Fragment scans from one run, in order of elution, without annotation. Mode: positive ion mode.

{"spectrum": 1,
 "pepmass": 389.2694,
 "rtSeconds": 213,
 "Mz": [69.072,111.045,111.115,129.055,130.058,147.063,149.022,167.032,259.191,260.193,277.149,279.159,372.320,389.269],
 "rel": [9.0,7.3,8.5,15.2,6.5,9.5,100.0,16.9,6.5,18.5,7.8,11.7,60.2,80.1]}

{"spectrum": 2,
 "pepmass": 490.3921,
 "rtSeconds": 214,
 "Mz": [83.087,88.110,99.093,100.113,102.125,149.016,317.097,317.120,377.148,391.293,430.080,455.382],
 "rel": [9.7,6.5,4.1,100.0,28.4,3.4,7.4,11.5,10.7,5.5,11.5,11.8]}

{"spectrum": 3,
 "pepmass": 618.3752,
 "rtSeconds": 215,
 "Mz": [88.112,477.351,556.253,558.388,583.415,601.368],
 "rel": [100.0,10.1,16.4,21.9,11.2,22.7]}

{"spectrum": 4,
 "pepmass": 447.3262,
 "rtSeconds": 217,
 "Mz": [59.063,149.025,280.992,301.142,386.980,387.033,387.308,387.345,389.281,429.083,429.385,430.323,430.346,447.324],
 "rel": [28.4,8.7,3.1,3.5,4.8,2.4,2.4,8.0,9.6,7.6,12.6,3.8,2.5,100.0]}

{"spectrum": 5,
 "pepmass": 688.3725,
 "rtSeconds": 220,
 "Mz": [105.071,149.022,279.159,280.165,391.281,392.292,393.294,403.214,431.229,511.251,549.265,551.288,671.340,688.368],
 "rel": [6.0,10.9,7.6,5.8,25.5,16.7,14.4,4.1,19.9,4.4,9.8,39.4,52.5,100.0]}

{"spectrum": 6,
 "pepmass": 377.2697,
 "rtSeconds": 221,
 "Mz": [57.072,149.023,167.033,217.051,256.965,268.274,279.162,342.308,360.319],
 "rel": [3.4,100.0,23.5,3.7,15.3,8.3,23.1,34.3,26.3]}

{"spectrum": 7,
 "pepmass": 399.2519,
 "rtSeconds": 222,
 "Mz": [88.113,102.127,175.014,250.088,298.307,299.168,301.145,317.115,338.963,338.979,381.319,382.293,382.321,399.256],
 "rel": [7.7,5.3,23.6,4.2,10.2,9.3,8.3,8.4,8.2,8.8,17.0,5.0,5.4,100.0]}

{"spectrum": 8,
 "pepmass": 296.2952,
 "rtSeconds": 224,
 "Mz": [121.028,149.023,205.086,279.160],
 "rel": [3.0,100.0,16.5,18.0]}

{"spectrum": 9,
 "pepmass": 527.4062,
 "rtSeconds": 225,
 "Mz": [89.059,133.082,177.112,221.135,252.204,265.168,384.235,392.751,518.875,518.892,527.404],
 "rel": [2.7,2.8,11.3,3.6,3.1,3.5,6.6,1.9,11.7,24.0,100.0]}

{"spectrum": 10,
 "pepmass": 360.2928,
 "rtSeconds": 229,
 "Mz": [105.035,119.087,159.112,163.075,214.956,279.222,299.947,301.143,302.151,325.160,343.152,343.240,343.284,360.293],
 "rel": [21.0,9.0,6.5,100.0,14.6,7.1,8.0,37.9,6.2,9.2,20.3,9.5,11.1,39.1]}

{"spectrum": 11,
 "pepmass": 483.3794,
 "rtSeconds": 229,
 "Mz": [89.061,133.084,155.098,177.110,221.137,295.691,340.208,349.246,415.244,423.330,459.289,466.352,474.864,483.377],
 "rel": [4.7,14.3,3.9,6.4,6.9,3.6,3.6,9.0,6.0,10.2,7.2,13.2,46.3,100.0]}

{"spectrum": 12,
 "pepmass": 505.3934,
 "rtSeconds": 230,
 "Mz": [89.057,133.057,133.083,165.093,174.134,177.117,221.128,392.274,392.292,470.359,487.438,488.375,496.871,505.390],
 "rel": [3.8,2.6,9.0,4.1,3.0,4.8,2.7,4.5,10.6,5.9,5.0,3.0,17.5,100.0]}

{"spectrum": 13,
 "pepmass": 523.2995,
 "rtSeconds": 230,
 "Mz": [91.057,115.057,117.070,132.136,133.142,193.100,195.116,221.126,312.308,325.185,325.202,401.209,401.230,403.284],
 "rel": [6.6,9.2,100.0,34.1,6.9,13.8,5.5,16.7,19.2,21.1,10.7,6.6,11.9,6.0]}

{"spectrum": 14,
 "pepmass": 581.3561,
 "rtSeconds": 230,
 "Mz": [59.061,59.072,301.138,302.139,302.320,303.138,303.148,303.155,563.442,581.353],
 "rel": [25.0,11.3,25.5,53.6,7.7,15.0,10.9,25.9,5.2,100.0]}

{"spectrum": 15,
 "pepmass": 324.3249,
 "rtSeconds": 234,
 "Mz": [86.095,127.091,149.023,170.152,181.066,205.077,205.087,223.113,242.251,279.158,283.011,307.165,307.228,324.325],
 "rel": [5.7,0.9,22.2,1.5,2.1,1.4,10.9,1.2,1.2,16.1,2.7,0.7,4.8,100.0]}

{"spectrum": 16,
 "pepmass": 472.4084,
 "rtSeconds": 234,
 "Mz": [59.065,102.127,413.250,413.268,414.275,419.358,437.362,455.310,472.410],
 "rel": [15.8,25.8,14.5,78.8,75.3,13.4,10.3,7.0,100.0]}

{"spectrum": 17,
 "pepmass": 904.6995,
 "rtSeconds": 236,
 "Mz": [341.348,353.210,577.515,603.539,604.534,604.558,605.544,644.536,887.636,887.678,904.696],
 "rel": [0.5,0.7,0.6,1.8,2.0,0.8,6.2,0.6,0.9,5.6,100.0]}

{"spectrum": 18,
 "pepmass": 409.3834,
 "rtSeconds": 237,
 "Mz": [113.132,149.022,150.026,167.034,168.036,262.152,279.160,280.162,392.288,409.381],
 "rel": [4.0,100.0,38.1,13.2,6.1,3.2,4.7,9.4,88.0,16.3]}

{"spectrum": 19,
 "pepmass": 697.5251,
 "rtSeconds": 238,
 "Mz": [219.173,220.177,221.178,242.109,269.160,307.182,413.265,581.237,624.406,637.314,653.291,680.330,680.449,697.520],
 "rel": [14.4,12.3,3.4,1.0,13.8,1.0,1.4,1.1,1.4,8.1,1.3,1.0,11.9,100.0]}

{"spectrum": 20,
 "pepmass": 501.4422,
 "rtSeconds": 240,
 "Mz": [59.062,111.054,111.091,367.332,413.265,441.334,501.442],
 "rel": [27.3,3.2,73.8,5.5,7.2,8.1,100.0]}

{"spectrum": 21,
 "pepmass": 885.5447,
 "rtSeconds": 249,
 "Mz": [413.268,493.310,495.262,495.283,803.535,803.566,825.294,825.324,825.467,826.525,849.393,867.556,885.550],
 "rel": [90.2,2.8,14.4,8.8,19.5,6.3,2.7,2.7,3.6,3.6,3.7,5.6,100.0]}

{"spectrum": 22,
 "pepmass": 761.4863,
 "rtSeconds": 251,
 "Mz": [179.104,184.073,185.077,219.174,602.481,743.535,744.461,761.490],
 "rel": [1.6,12.5,1.6,48.6,1.9,6.2,7.5,100.0]}

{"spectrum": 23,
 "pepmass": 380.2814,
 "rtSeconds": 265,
 "Mz": [60.084,102.128,232.077,233.073,251.050,363.319,380.281],
 "rel": [4.1,100.0,7.6,4.0,3.5,4.6,24.6]}

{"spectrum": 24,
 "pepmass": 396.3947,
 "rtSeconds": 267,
 "Mz": [59.063,59.086,88.118,118.122,135.115,303.309,336.234,338.209,351.343,379.310,379.348,379.377,396.398],
 "rel": [62.5,2.1,2.1,7.3,2.6,2.3,3.3,3.3,3.1,2.6,7.9,3.5,100.0]}

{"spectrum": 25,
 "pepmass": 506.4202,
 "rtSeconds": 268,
 "Mz": [88.113,115.090,116.109,116.148,132.143,377.194,386.030,433.159,433.252,465.340,471.247,488.465,489.310,506.419],
 "rel": [44.2,1.8,2.3,2.8,1.5,13.3,3.4,3.6,8.3,3.7,4.7,1.9,34.8,100.0]}

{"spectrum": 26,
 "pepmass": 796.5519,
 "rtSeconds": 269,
 "Mz": [184.074,613.484,655.494,737.475,738.526,778.540,796.547],
 "rel": [2.8,12.0,0.6,10.2,0.7,2.6,100.0]}

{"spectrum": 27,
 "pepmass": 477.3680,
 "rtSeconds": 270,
 "Mz": [59.062,86.070,436.309,460.280,460.298,477.375],
 "rel": [38.4,1.4,10.1,1.7,1.5,100.0]}

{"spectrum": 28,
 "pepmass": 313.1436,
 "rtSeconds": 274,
 "Mz": [65.038,91.054,110.058,142.142,149.022,165.040,205.081,296.212,296.330,313.145],
 "rel": [4.5,83.9,3.6,5.2,100.0,3.2,31.1,3.2,5.4,46.8]}

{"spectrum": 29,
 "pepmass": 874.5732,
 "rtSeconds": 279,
 "Mz": [59.062,184.074,254.174,575.502,577.542,601.525,603.538,620.392,814.571,856.543,856.591,857.748,871.779,874.578],
 "rel": [0.9,2.7,0.8,15.1,1.8,1.7,7.1,0.9,0.8,1.3,2.2,0.9,0.8,100.0]}

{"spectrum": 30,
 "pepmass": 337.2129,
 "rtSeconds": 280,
 "Mz": [59.063,254.151,319.247,337.216],
 "rel": [100.0,6.6,3.7,59.5]}

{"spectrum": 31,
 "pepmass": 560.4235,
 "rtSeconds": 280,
 "Mz": [88.112,88.122,293.179,313.285,525.425,543.368,560.422],
 "rel": [17.9,4.6,12.5,21.5,8.4,11.3,100.0]}

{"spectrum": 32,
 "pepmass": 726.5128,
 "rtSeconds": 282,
 "Mz": [184.073,585.486,643.290,644.291,685.231,726.506],
 "rel": [18.1,2.6,3.6,49.7,11.4,100.0]}

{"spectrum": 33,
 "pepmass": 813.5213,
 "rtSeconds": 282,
 "Mz": [184.072,185.076,219.170,377.184,539.279,595.332,630.462,643.286,643.300,644.287,795.561,796.512,810.986,813.523],
 "rel": [60.6,12.6,14.8,18.0,12.5,16.0,5.8,16.6,13.7,9.8,28.2,13.0,8.8,100.0]}

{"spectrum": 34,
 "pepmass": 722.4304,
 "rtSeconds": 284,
 "Mz": [102.128,184.073,509.188,565.245,621.312,722.428],
 "rel": [23.1,3.9,5.1,3.7,67.1,100.0]}

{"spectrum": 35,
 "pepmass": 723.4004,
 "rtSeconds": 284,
 "Mz": [102.128,103.087,103.132,184.073,510.194,566.253,621.311,622.316],
 "rel": [30.9,3.3,5.7,4.3,5.4,5.3,24.6,100.0]}

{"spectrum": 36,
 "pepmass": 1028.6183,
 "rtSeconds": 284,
 "Mz": [509.185,565.251,621.310,638.337,1028.614],
 "rel": [4.9,8.0,100.0,50.0,24.2]}

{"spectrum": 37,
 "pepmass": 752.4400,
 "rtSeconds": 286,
 "Mz": [86.097,132.138,184.074,185.071,478.321,478.337,734.545,735.511,752.436],
 "rel": [1.4,44.2,18.6,3.3,1.4,1.4,5.3,1.5,100.0]}

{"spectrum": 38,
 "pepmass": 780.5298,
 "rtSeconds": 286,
 "Mz": [184.073,385.269,621.489,639.500,720.280,721.279,762.531,780.525],
 "rel": [4.2,4.6,3.2,18.3,81.0,2.8,4.3,100.0]}

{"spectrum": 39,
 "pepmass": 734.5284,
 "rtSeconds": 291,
 "Mz": [184.073,337.263,575.495,593.510,593.534,621.300,621.323,676.494,676.544,676.571,716.547,732.205],
 "rel": [62.3,3.9,7.5,7.8,6.5,4.0,33.0,100.0,6.8,6.3,10.8,5.8]}

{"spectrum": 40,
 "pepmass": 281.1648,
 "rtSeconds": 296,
 "Mz": [121.026,122.031,123.036,149.023,150.026,151.028,205.085,206.089,207.092,281.165],
 "rel": [4.9,3.7,3.8,56.4,80.1,100.0,4.6,8.5,20.8,21.5]}

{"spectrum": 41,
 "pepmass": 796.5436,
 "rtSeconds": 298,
 "Mz": [184.074,388.303,613.484,655.481,655.519,737.469,738.431,778.551,796.552],
 "rel": [1.5,0.7,14.9,1.0,2.3,12.6,0.5,0.9,100.0]}

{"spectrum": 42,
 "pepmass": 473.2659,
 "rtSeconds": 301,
 "Mz": [59.062,95.087,172.109,413.264,417.167,456.388,473.261],
 "rel": [20.3,3.7,7.5,23.3,9.7,2.0,100.0]}

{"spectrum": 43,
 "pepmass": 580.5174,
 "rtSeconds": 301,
 "Mz": [59.061,283.174,301.141,302.146,423.342,562.493,562.546,580.513],
 "rel": [2.1,8.8,55.6,53.8,5.4,7.4,2.5,100.0]}

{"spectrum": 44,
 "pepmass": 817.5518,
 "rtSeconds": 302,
 "Mz": [163.112,184.072,219.173,364.187,470.230,526.292,576.276,632.329,688.395,744.460,783.567,799.577,800.526,817.550],
 "rel": [4.1,2.4,14.9,3.9,6.1,8.7,3.0,8.8,37.1,19.2,2.4,4.4,10.3,100.0]}

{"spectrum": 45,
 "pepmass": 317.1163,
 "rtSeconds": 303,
 "Mz": [59.060,233.047,256.957,282.248,317.116],
 "rel": [4.5,5.3,25.2,11.7,100.0]}

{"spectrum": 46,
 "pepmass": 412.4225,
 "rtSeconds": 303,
 "Mz": [59.062,102.130,116.105,123.116,324.330,324.345,377.374,394.395,395.382,395.402],
 "rel": [100.0,8.5,27.3,28.1,60.7,30.4,16.4,67.0,33.5,33.5]}

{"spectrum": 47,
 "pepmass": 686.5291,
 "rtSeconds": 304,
 "Mz": [149.023,167.033,184.072,205.087,279.160,391.283,474.470,514.466,638.457,657.001,675.540,686.524],
 "rel": [15.1,4.1,30.0,4.3,21.3,58.5,3.2,19.3,40.7,3.2,100.0,52.9]}

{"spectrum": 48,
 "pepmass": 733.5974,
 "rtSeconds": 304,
 "Mz": [184.073,675.546,733.590],
 "rel": [27.1,100.0,26.6]}

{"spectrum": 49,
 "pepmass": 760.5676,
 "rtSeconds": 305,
 "Mz": [184.073,601.521,675.545,702.507,742.543,760.574],
 "rel": [16.7,6.8,2.6,70.1,5.6,100.0]}

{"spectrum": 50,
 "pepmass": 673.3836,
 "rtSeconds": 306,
 "Mz": [184.075,532.437,638.470,656.468,673.393],
 "rel": [50.3,59.2,36.1,21.9,100.0]}

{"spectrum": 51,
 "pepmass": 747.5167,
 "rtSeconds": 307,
 "Mz": [184.072,185.074,311.257,339.292,562.499,729.520,745.104],
 "rel": [39.6,6.7,89.6,100.0,6.1,12.0,5.1]}

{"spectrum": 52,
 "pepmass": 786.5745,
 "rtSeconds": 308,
 "Mz": [184.073,728.524,768.556],
 "rel": [18.4,100.0,6.4]}

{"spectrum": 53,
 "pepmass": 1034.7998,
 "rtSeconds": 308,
 "Mz": [414.269,514.448,514.471,638.444,638.472,697.523,698.527,713.523,1034.785],
 "rel": [6.6,7.4,3.7,26.4,4.1,100.0,13.0,4.4,91.7]}

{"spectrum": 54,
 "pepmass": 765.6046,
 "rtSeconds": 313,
 "Mz": [184.074,311.258,312.261,313.278,339.290,340.293,576.495,582.555,678.505,706.524,712.492,730.492,730.522,748.520],
 "rel": [27.7,64.4,65.8,9.9,79.3,85.4,5.7,15.6,100.0,6.1,13.0,8.8,17.1,91.2]}

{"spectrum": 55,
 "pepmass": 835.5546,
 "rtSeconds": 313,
 "Mz": [184.073,219.174,364.183,493.479,526.291,582.346,650.521,776.574,777.582,817.583,835.561],
 "rel": [6.1,3.8,8.2,3.7,6.5,4.9,4.3,9.0,100.0,7.7,79.5]}

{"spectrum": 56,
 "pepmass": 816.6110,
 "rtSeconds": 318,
 "Mz": [184.073,339.290,340.293,341.295,361.274,362.277,363.288,627.535,729.528,758.569,781.536,798.569,799.544],
 "rel": [23.6,100.0,11.4,6.3,6.3,11.7,84.9,7.5,19.9,5.4,9.5,12.3,29.0]}

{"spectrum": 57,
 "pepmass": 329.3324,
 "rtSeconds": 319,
 "Mz": [97.102,98.985,107.086,121.102,136.118,149.133,174.987,247.239,248.248,252.997,265.251,266.256,311.292,312.297],
 "rel": [3.4,6.8,3.1,4.6,3.8,4.2,4.7,6.7,26.7,4.0,5.2,42.3,4.1,100.0]}

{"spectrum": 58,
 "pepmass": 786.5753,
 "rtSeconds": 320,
 "Mz": [184.073,601.507,627.534,645.544,728.523,786.571],
 "rel": [17.8,10.2,3.5,11.8,100.0,87.4]}

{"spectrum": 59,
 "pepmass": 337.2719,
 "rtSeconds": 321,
 "Mz": [59.063,65.042,279.096,337.276],
 "rel": [100.0,3.1,9.2,89.3]}

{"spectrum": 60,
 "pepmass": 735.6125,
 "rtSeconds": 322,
 "Mz": [184.073,339.289,340.291,550.489,677.561],
 "rel": [23.4,5.7,6.7,21.9,100.0]}

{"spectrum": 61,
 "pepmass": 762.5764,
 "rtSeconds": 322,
 "Mz": [184.073,704.523,762.576],
 "rel": [14.6,100.0,27.4]}

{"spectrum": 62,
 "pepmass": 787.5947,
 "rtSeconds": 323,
 "Mz": [184.073,602.515,728.523,729.528],
 "rel": [13.0,3.3,10.2,100.0]}

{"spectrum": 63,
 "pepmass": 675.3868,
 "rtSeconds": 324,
 "Mz": [184.072,534.463,657.548],
 "rel": [100.0,10.0,4.7]}

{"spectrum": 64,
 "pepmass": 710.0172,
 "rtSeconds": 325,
 "Mz": [184.076,450.307,476.309,494.480,569.454,569.484,656.420,692.503,692.525,692.546,693.534,704.536,705.524,710.016],
 "rel": [9.7,7.5,1.9,3.2,2.0,3.4,4.4,6.7,4.1,4.5,10.5,7.5,9.8,100.0]}

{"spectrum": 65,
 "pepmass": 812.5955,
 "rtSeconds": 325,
 "Mz": [184.072,623.501,626.522,627.526,754.539],
 "rel": [17.6,6.0,7.4,38.3,100.0]}

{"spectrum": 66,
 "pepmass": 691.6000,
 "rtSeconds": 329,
 "Mz": [184.073,185.076,186.078,673.557],
 "rel": [100.0,34.9,15.3,5.4]}

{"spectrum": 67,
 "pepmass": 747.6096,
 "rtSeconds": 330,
 "Mz": [184.073,575.503,689.559],
 "rel": [25.1,15.4,100.0]}

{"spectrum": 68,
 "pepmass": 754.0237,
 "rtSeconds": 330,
 "Mz": [184.073,548.477,569.457,570.458,694.454,730.544,731.547,752.116,752.518,754.026],
 "rel": [100.0,4.1,3.1,13.1,12.8,3.7,4.9,3.4,6.6,3.9]}

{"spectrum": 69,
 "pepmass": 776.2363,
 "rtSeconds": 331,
 "Mz": [184.072,281.052,341.019,355.071,371.101,429.087,445.121,503.107,593.460,717.447,718.534,730.538,741.203,776.231],
 "rel": [10.4,10.5,8.0,23.5,26.0,12.6,16.3,9.1,14.8,17.1,6.3,21.3,12.6,100.0]}

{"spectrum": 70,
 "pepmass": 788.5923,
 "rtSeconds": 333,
 "Mz": [184.073,730.538,788.591],
 "rel": [14.5,100.0,26.0]}

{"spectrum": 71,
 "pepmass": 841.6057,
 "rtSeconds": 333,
 "Mz": [339.290,340.292,387.289,388.293,652.527,754.537,806.543,824.551],
 "rel": [100.0,86.4,66.3,73.7,6.5,4.6,22.0,73.0]}

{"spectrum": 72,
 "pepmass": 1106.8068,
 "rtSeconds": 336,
 "Mz": [184.071,569.464,693.443,704.528,718.536,730.536,731.541,752.524,753.525,1106.792],
 "rel": [10.1,6.2,7.2,3.3,5.6,88.1,48.0,100.0,51.8,99.7]}

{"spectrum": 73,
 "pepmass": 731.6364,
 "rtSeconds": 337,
 "Mz": [86.097,125.000,184.073,185.075,495.328,729.210],
 "rel": [3.4,8.1,100.0,45.3,3.1,11.8]}

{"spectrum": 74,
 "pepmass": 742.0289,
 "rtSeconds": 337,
 "Mz": [146.980,184.073,476.313,536.468,548.481,569.452,570.448,693.448,694.450,730.542,731.543,742.031],
 "rel": [3.0,67.7,10.7,3.0,4.4,14.6,4.2,12.5,9.9,100.0,96.1,30.8]}

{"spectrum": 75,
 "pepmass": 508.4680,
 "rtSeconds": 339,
 "Mz": [236.238,250.250,262.253,280.264,472.455,473.356,490.461,508.469],
 "rel": [5.8,6.3,74.0,13.9,6.3,3.6,100.0,20.7]}

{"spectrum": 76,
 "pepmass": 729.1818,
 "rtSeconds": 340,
 "Mz": [184.072,185.075,546.462,667.502,704.576,726.542,727.529,727.589],
 "rel": [100.0,13.2,4.5,3.3,4.1,6.6,4.9,3.1]}

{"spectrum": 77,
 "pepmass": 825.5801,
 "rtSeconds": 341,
 "Mz": [86.061,184.072,339.294,389.309,625.517,626.516,808.555,825.577],
 "rel": [3.5,7.3,9.9,5.0,100.0,6.0,42.0,93.2]}

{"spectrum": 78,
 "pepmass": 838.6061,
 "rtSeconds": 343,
 "Mz": [184.074,653.542,780.554,838.604],
 "rel": [10.2,4.4,100.0,29.6]}

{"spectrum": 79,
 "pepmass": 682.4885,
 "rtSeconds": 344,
 "Mz": [91.052,203.177,237.219,241.199,322.212,361.276,396.235,541.461,541.493,664.490,682.486],
 "rel": [0.9,5.2,3.3,1.1,18.5,29.4,1.4,15.9,1.1,3.1,100.0]}

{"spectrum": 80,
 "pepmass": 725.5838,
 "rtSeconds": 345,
 "Mz": [542.490,666.485],
 "rel": [58.3,100.0]}

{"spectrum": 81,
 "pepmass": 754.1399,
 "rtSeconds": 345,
 "Mz": [184.072,542.493,569.472,570.467,694.432,694.448,703.558,703.597,704.562,704.595,705.578,725.569,726.552,752.519],
 "rel": [100.0,5.5,4.3,8.2,7.3,20.4,9.9,7.9,7.9,5.6,5.2,4.5,6.2,4.2]}

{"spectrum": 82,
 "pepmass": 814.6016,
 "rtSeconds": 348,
 "Mz": [184.073,756.555,814.610],
 "rel": [10.7,100.0,31.4]}

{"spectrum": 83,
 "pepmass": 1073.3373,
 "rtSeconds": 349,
 "Mz": [184.075,542.499,703.578,704.574,718.536,722.559,725.555,725.587,740.543],
 "rel": [14.6,6.1,100.0,21.2,4.0,22.5,42.5,8.0,8.1]}

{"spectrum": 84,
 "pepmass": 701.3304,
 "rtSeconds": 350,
 "Mz": [184.073,285.249,539.519,559.470,560.476],
 "rel": [37.3,4.4,6.1,11.7,100.0]}

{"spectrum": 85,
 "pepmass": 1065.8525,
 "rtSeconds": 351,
 "Mz": [184.071,666.474,703.576,704.580,725.556,726.569,1065.848],
 "rel": [14.1,8.2,100.0,6.5,59.9,3.1,35.6]}

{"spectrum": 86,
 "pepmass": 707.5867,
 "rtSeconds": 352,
 "Mz": [86.098,125.000,184.073,185.075,705.285],
 "rel": [3.3,8.4,100.0,47.5,10.8]}

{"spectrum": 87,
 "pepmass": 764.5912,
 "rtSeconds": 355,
 "Mz": [184.073,623.503,706.539,764.586],
 "rel": [14.3,11.3,100.0,25.8]}

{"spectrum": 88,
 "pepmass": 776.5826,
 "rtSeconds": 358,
 "Mz": [184.073,577.523,591.537,635.501,718.534,776.577],
 "rel": [16.5,1.2,3.3,6.3,14.8,100.0]}

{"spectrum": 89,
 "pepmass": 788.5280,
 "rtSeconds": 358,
 "Mz": [385.274,603.535,647.503,730.535,788.527],
 "rel": [3.4,69.0,100.0,11.8,96.5]}

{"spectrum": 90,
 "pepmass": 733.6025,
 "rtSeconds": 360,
 "Mz": [86.096,124.999,184.072,184.961,185.074,497.340,731.217],
 "rel": [4.5,10.3,100.0,5.0,45.5,3.7,14.5]}

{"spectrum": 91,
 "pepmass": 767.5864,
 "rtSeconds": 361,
 "Mz": [577.521,578.518,625.514,626.508,750.520,750.547],
 "rel": [10.7,100.0,5.4,17.4,3.2,3.1]}

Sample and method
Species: Homo sapiens
Method: positive mode QTOF
Treatment: BSA-oleic acid
Dose: 200 uM
Strain: HuH-7_Lok
Medium: delipidated serum DMEM
Genotype: empty vector
Time: 24 hours
Material: cells
Title: Metabolomics Workbench ST000680 - GNPS - Functional genomics study on Non Alcoholic fatty liver disease (NAFLD) - part III
